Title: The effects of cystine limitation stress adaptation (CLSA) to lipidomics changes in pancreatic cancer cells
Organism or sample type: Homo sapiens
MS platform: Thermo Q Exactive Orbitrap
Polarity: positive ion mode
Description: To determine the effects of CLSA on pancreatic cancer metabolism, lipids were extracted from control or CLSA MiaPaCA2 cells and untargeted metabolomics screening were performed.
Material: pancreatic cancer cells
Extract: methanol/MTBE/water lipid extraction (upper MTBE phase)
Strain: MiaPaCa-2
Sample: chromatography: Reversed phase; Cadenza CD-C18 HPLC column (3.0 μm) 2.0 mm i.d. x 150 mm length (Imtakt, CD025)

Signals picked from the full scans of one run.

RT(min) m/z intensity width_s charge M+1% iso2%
29.01 712.696 4.6e6 10 1 52 -
29.01 1337.277 2.6e6 9 1 73 -
29.01 1335.261 1.9e6 12 - - -
29.01 1364.299 1.3e6 10 - - -
29.01 318.191 1.1e6 38 - - -
29.04 1308.238 5.5e6 7 1 77 -
29.04 1307.234 4.0e6 9 - - -
29.04 698.681 2.8e6 9 - - -
29.04 1324.268 2.6e6 9 - - -
29.04 386.378 9.8e5 10 - - -
29.04 214.236 3.9e5 20 - - -
29.08 989.926 6.0e6 27 - - -
29.08 876.838 5.6e6 7 1 67 -
29.08 1010.909 4.8e6 14 1 82 -
29.08 1068.989 4.0e6 20 1 92 -
29.08 1000.923 3.8e6 14 1 53 -
29.08 972.932 2.3e6 20 1 74 -
29.08 998.949 2.1e6 13 - - -
29.08 966.883 1.8e6 17 1 85 -
29.08 656.634 1.7e6 7 - - -
29.08 1024.963 1.5e6 12 1 48 -
29.08 1041.959 1.3e6 13 - - -
29.08 1035.914 1.0e6 23 - - -
29.12 740.728 1.8e6 10 1 57 -
29.12 537.524 1.6e6 9 - - -
29.12 1095.004 1.3e6 18 1 77 -
29.12 902.854 8.5e5 13 - - -
29.16 999.910 2.6e6 10 - - -
29.16 1063.944 1.1e6 13 - - -
29.16 1333.250 9.4e5 10 - - -
29.21 1036.925 3.9e6 13 1 68 -
29.21 216.196 9.6e5 15 - - -
29.26 916.868 4.9e6 13 1 72 -
29.26 942.884 2.6e6 18 1 81 -
29.26 824.807 2.4e6 13 1 68 -
29.26 1000.964 2.3e6 11 1 89 -
29.26 933.908 2.1e6 8 - - -
29.26 968.900 2.1e6 32 1 93 -
29.26 1026.980 1.6e6 10 1 52 -
29.26 993.905 1.1e6 11 - - -
29.26 260.149 7.2e5 15 - - -
29.26 1052.996 6.7e5 18 - - -
29.30 920.862 5.0e6 13 1 84 -
29.30 766.743 4.2e6 20 - - -
29.30 738.713 4.2e6 10 1 53 -
29.30 937.895 3.5e6 23 - - -
29.30 1083.005 3.4e6 13 1 68 -
29.30 1054.972 3.0e6 10 1 62 -
29.34 844.790 4.7e6 10 1 62 -
29.34 816.760 4.2e6 10 1 67 -
29.34 832.790 2.8e6 13 1 59 -
29.34 831.778 2.4e6 10 - - -
29.34 905.870 2.3e6 9 - - -
29.34 804.760 1.2e6 10 - - -
29.34 931.889 4.1e5 22 - - -
29.38 994.916 3.3e6 9 1 61 -
29.38 1349.280 3.0e6 12 1 100 54
29.38 1038.938 2.5e6 25 1 68 -
29.38 904.870 1.9e6 14 - - -
29.42 754.744 5.8e6 10 1 56 -
29.42 670.650 4.1e6 14 - - -
29.42 740.727 2.6e6 12 - - -
29.42 1064.954 1.3e6 28 1 83 -
29.46 894.886 5.2e6 10 1 59 -
29.46 1026.938 2.2e6 10 1 62 -
29.46 1123.036 1.4e6 15 - - -
29.46 737.700 8.8e5 15 - - -
29.46 364.233 7.9e5 12 - - -
29.50 878.854 4.8e6 12 1 56 -
29.50 1028.996 4.3e6 10 1 82 -
29.50 710.681 4.1e6 10 - - -
29.50 970.916 2.4e6 12 1 81 -
29.50 852.838 1.2e6 12 - - -
29.50 223.097 5.7e5 12 - - -
29.55 1112.040 1.7e6 10 - - -
29.55 1111.036 1.5e6 15 - - -
29.55 961.940 1.4e6 7 - - -
29.55 1055.012 1.2e6 12 1 86 -
29.55 376.269 1.2e6 15 - - -
29.55 1020.932 7.9e5 20 1 90 -
29.58 1125.052 3.2e6 10 1 88 -
29.58 996.931 2.1e6 12 1 59 -
29.58 187.219 3.7e5 17 - - -
29.62 962.948 3.9e6 15 1 64 -
29.62 1081.025 9.7e5 14 1 71 -
29.62 1107.041 7.8e5 12 1 93 -
29.62 1067.974 7.4e5 12 - - -
29.62 1151.065 6.4e5 22 - - -
29.66 834.806 4.4e6 11 1 56 20
29.66 932.902 2.1e6 11 1 63 -
29.66 820.789 1.7e6 14 1 74 -
29.66 1022.947 1.4e6 14 1 80 -
29.66 872.821 1.3e6 10 - - -
29.66 792.759 1.1e6 7 1 67 -
29.71 860.822 5.9e6 9 1 67 22
29.71 1028.955 5.0e6 12 1 76 -
29.71 808.791 4.7e6 9 1 73 19
29.71 794.775 2.4e6 7 1 60 -
29.71 832.791 2.3e6 9 - - -
29.71 846.806 2.2e6 11 1 70 -
29.71 818.776 1.9e6 11 1 64 -
29.71 210.205 5.5e5 34 - - -
29.78 972.932 5.4e6 12 1 72 26
29.78 936.933 2.5e6 10 - - -
29.78 906.885 2.2e6 10 1 64 -
29.78 154.142 1.1e6 53 - - -
29.78 169.086 8.3e5 12 - - -
29.83 950.948 5.7e6 10 1 67 -
29.83 764.728 3.6e6 10 1 52 -
29.83 1057.028 3.4e6 10 1 76 -
29.83 197.201 2.1e6 188 - - -
29.83 181.170 1.8e6 199 - - -
29.83 998.947 1.3e6 15 1 67 -
29.83 1083.041 6.8e5 17 - - -
29.83 1139.066 6.0e5 15 - - -
29.83 331.296 5.5e5 27 - - -
29.83 919.852 4.9e5 17 - - -
29.83 214.217 4.8e5 28 - - -
29.83 879.820 4.3e5 15 - - -
29.87 1113.052 3.5e6 17 1 75 -
29.87 1007.974 3.2e6 10 1 35 -
29.87 790.743 2.8e6 10 - - -
29.87 1281.052 2.6e6 7 - - -
29.87 1024.961 1.6e6 17 1 85 -
29.87 1068.985 1.4e6 10 1 70 -
29.87 1109.058 8.5e5 10 1 102 -
29.87 1153.083 7.5e5 10 - - -
29.91 990.979 5.8e6 7 1 71 -
29.91 962.950 2.4e6 9 - - -
29.91 180.175 6.8e5 41 - - -
29.91 430.281 4.0e5 34 - - -
29.95 960.936 2.9e6 11 - - -
29.95 242.284 9.5e5 174 - - -
29.95 248.149 6.8e5 24 - - -
29.95 234.222 5.8e5 22 - - -
29.95 405.268 4.8e5 49 - - -
29.99 1057.986 1.2e6 13 - - -
29.99 1056.984 1.0e6 14 - - -
29.99 235.169 9.1e5 51 - - -
29.99 408.296 6.7e5 36 - - -
29.99 506.333 6.4e5 20 - - -
29.99 322.186 6.0e5 32 - - -
29.99 874.837 5.7e5 16 - - -
30.02 848.822 4.1e6 11 1 68 -
30.02 820.791 3.0e6 11 1 71 -
30.02 834.807 2.0e6 13 1 67 -
30.02 950.909 1.6e6 11 1 74 -
30.02 208.170 5.6e5 19 - - -
30.06 804.759 4.8e6 12 1 63 29
30.06 209.201 2.8e6 202 - - -
30.06 166.123 2.5e6 198 - - -
30.06 1000.963 1.5e6 12 - - -
30.06 888.854 1.0e6 15 1 74 -
30.06 534.452 7.4e5 32 - - -
30.09 794.775 4.5e6 10 1 64 -
30.09 808.791 3.3e6 10 1 62 -
30.09 1030.969 2.6e6 15 1 88 -
30.09 1115.068 2.4e6 22 - - -
30.09 934.919 1.6e6 10 1 70 -
30.09 964.962 8.9e5 24 - - -
30.09 304.176 5.2e5 15 - - -
30.13 1045.028 2.8e6 15 1 78 -
30.13 894.885 2.4e6 10 1 49 -
30.13 978.980 2.2e6 13 1 83 -
30.13 1141.083 9.4e5 22 1 74 -
30.13 1086.062 6.0e5 13 - - -
30.13 272.259 4.7e5 25 - - -
30.16 1071.003 2.8e6 11 1 59 -
30.16 1155.099 1.7e6 8 1 72 -
30.16 520.436 8.7e5 115 - - -
30.16 1097.019 7.4e5 10 - - -
30.16 1052.993 5.2e5 22 - - -
30.16 394.280 5.2e5 56 - - -
30.16 1137.089 4.4e5 13 - - -
30.16 931.851 4.3e5 32 - - -
30.16 393.268 4.2e5 8 - - -
30.16 199.169 4.1e5 32 - - -
30.19 1006.969 4.9e6 8 1 48 -
30.19 1004.955 4.8e6 8 1 83 -
30.19 1021.990 1.6e6 18 - - -
30.19 918.847 7.2e5 92 - - -
30.19 874.786 6.8e5 21 - - -
30.19 892.832 6.0e5 21 - - -
30.23 1129.083 5.1e6 12 1 89 35
30.23 1019.013 4.8e6 7 1 76 -
30.23 1116.071 2.0e6 19 - - -
30.23 935.883 1.3e6 79 - - -
30.23 906.847 1.3e6 39 1 39 -
30.23 932.864 1.2e6 116 1 94 -
30.23 991.987 1.1e6 7 - - -
30.23 946.879 1.0e6 21 - - -
30.23 878.815 1.0e6 21 1 54 -
30.23 905.836 7.3e5 21 - - -
30.23 944.864 6.2e5 22 - - -
30.23 1073.059 5.8e5 7 - - -
30.23 974.908 4.4e5 12 - - -
30.23 716.634 4.4e5 24 - - -
30.27 792.759 4.0e6 12 1 54 -
30.27 876.852 1.1e6 21 - - -
30.27 810.804 9.4e5 7 - - -
